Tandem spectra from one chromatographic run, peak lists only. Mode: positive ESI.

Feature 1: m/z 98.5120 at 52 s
-----
87.004 [100]
90.948 [15]
96.009 [9]
77.999 [9]
81.034 [9]
80.050 [4]
82.065 [3]
-----

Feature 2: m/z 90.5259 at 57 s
-----
79.018 [100]
88.023 [38]
-----

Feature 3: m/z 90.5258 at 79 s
-----
79.018 [100]
88.023 [42]
-----

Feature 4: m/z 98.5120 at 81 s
-----
87.004 [100]
90.948 [15]
96.009 [11]
77.999 [10]
81.034 [3]
82.065 [3]
-----

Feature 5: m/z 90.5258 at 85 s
-----
79.018 [100]
88.023 [36]
-----

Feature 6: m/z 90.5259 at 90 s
-----
79.018 [100]
88.023 [43]
-----

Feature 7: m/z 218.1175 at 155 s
-----
131.049 [100]
218.115 [94]
88.076 [9]
200.107 [9]
103.054 [7]
151.087 [4]
107.049 [4]
147.044 [3]
-----

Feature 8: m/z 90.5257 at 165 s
-----
79.018 [100]
88.023 [47]
-----

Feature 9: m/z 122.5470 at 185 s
-----
79.018 [100]
88.023 [41]
107.073 [2]
95.049 [2]
-----

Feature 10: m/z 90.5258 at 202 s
-----
79.018 [100]
88.023 [54]
88.047 [9]
-----

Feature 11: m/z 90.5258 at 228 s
-----
79.018 [100]
88.023 [88]
-----

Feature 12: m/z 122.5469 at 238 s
-----
79.018 [100]
88.023 [40]
95.049 [4]
91.054 [2]
-----

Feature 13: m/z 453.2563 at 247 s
-----
453.258 [100]
367.220 [40]
127.075 [33]
351.225 [7]
265.188 [6]
409.267 [4]
283.199 [2]
291.167 [2]
395.215 [1]
327.189 [1]
-----

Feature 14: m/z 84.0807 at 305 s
-----
84.045 [100]
84.081 [45]
84.056 [13]
-----

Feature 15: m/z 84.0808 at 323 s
-----
84.081 [100]
81.512 [5]
-----

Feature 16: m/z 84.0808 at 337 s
-----
84.044 [100]
84.081 [47]
84.056 [21]
-----

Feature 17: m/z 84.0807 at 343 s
-----
84.045 [100]
84.081 [46]
84.056 [20]
-----

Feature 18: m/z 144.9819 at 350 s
-----
121.966 [100]
103.956 [14]
100.112 [10]
113.060 [8]
144.982 [8]
-----

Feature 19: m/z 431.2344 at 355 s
-----
375.172 [100]
263.047 [87]
319.109 [80]
431.235 [3]
113.060 [2]
-----

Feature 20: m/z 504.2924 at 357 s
-----
375.172 [100]
431.234 [46]
319.109 [41]
487.297 [27]
263.046 [20]
115.075 [5]
-----

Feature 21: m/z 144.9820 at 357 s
-----
121.966 [100]
103.956 [15]
100.112 [11]
144.982 [8]
-----

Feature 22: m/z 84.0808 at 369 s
-----
84.045 [100]
84.081 [60]
84.056 [29]
-----

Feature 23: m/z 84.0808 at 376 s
-----
84.081 [100]
79.064 [4]
-----

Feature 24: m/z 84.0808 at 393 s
-----
84.045 [100]
84.081 [91]
84.056 [57]
84.064 [20]
-----

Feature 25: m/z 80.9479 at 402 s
-----
80.948 [100]
79.055 [42]
-----

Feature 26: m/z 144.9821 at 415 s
-----
121.966 [100]
103.956 [15]
100.112 [10]
144.982 [8]
-----

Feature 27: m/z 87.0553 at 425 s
-----
87.055 [100]
87.092 [12]
-----

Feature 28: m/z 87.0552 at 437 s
-----
87.055 [100]
87.092 [15]
87.100 [3]
-----

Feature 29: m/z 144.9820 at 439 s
-----
121.966 [100]
103.956 [15]
100.112 [10]
144.982 [8]
-----

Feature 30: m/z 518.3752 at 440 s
-----
361.193 [100]
417.255 [58]
473.318 [53]
305.129 [28]
375.172 [19]
249.068 [11]
431.235 [7]
319.111 [5]
487.297 [3]
473.254 [3]
417.311 [2]
-----

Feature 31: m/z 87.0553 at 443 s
-----
87.055 [100]
87.063 [23]
87.092 [23]
87.100 [5]
-----

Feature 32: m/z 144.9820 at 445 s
-----
121.966 [100]
103.956 [15]
100.112 [12]
144.982 [8]
-----

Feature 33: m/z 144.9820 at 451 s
-----
121.966 [100]
103.956 [14]
100.112 [14]
144.982 [9]
-----

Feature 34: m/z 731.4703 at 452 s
-----
731.470 [100]
377.232 [12]
184.073 [11]
470.315 [2]
267.304 [2]
289.027 [2]
103.986 [2]
-----

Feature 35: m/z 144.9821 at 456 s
-----
121.966 [100]
100.112 [14]
103.956 [13]
144.982 [8]
-----

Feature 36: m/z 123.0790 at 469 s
-----
82.053 [100]
123.080 [36]
-----

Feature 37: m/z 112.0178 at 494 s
-----
89.002 [100]
98.007 [57]
88.004 [9]
107.012 [2]
-----

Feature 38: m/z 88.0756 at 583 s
-----
88.076 [100]
88.112 [24]
88.059 [15]
88.052 [4]
88.022 [1]
-----

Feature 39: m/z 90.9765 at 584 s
-----
88.004 [100]
89.002 [22]
84.946 [7]
-----

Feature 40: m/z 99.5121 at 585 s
-----
88.004 [100]
97.010 [45]
82.065 [3]
84.946 [2]
83.086 [2]
92.948 [2]
-----

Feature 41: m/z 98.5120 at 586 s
-----
87.004 [100]
90.948 [24]
81.045 [13]
96.009 [11]
77.999 [4]
82.029 [2]
-----

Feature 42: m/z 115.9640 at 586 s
-----
92.999 [100]
83.994 [15]
92.948 [8]
88.076 [8]
102.004 [5]
92.000 [5]
115.964 [4]
104.009 [2]
-----

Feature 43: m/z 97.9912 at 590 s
-----
87.004 [100]
90.948 [29]
77.999 [11]
96.009 [8]
86.006 [5]
-----

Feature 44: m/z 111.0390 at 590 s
-----
88.004 [100]
97.010 [43]
87.004 [43]
79.018 [8]
99.014 [6]
77.999 [5]
90.948 [4]
96.009 [3]
94.029 [2]
78.999 [2]
-----

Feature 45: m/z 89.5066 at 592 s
-----
87.004 [100]
77.999 [10]
-----

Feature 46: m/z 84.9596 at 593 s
-----
84.960 [100]
85.040 [12]
85.076 [10]
85.048 [2]
-----

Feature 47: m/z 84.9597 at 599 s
-----
84.960 [100]
85.076 [11]
85.040 [10]
85.047 [5]
85.029 [3]
-----

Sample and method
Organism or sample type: Homo sapiens
Instrument: Q Exactive
Preparation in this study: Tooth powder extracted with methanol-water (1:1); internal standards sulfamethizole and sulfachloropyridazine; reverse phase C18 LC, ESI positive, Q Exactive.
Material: tooth powder
Method: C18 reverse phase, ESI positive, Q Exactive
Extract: methanol-water (1:1)
Clinical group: no disease reported
Data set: phase2 1000 teeth
Keywords: Teeth, Stains
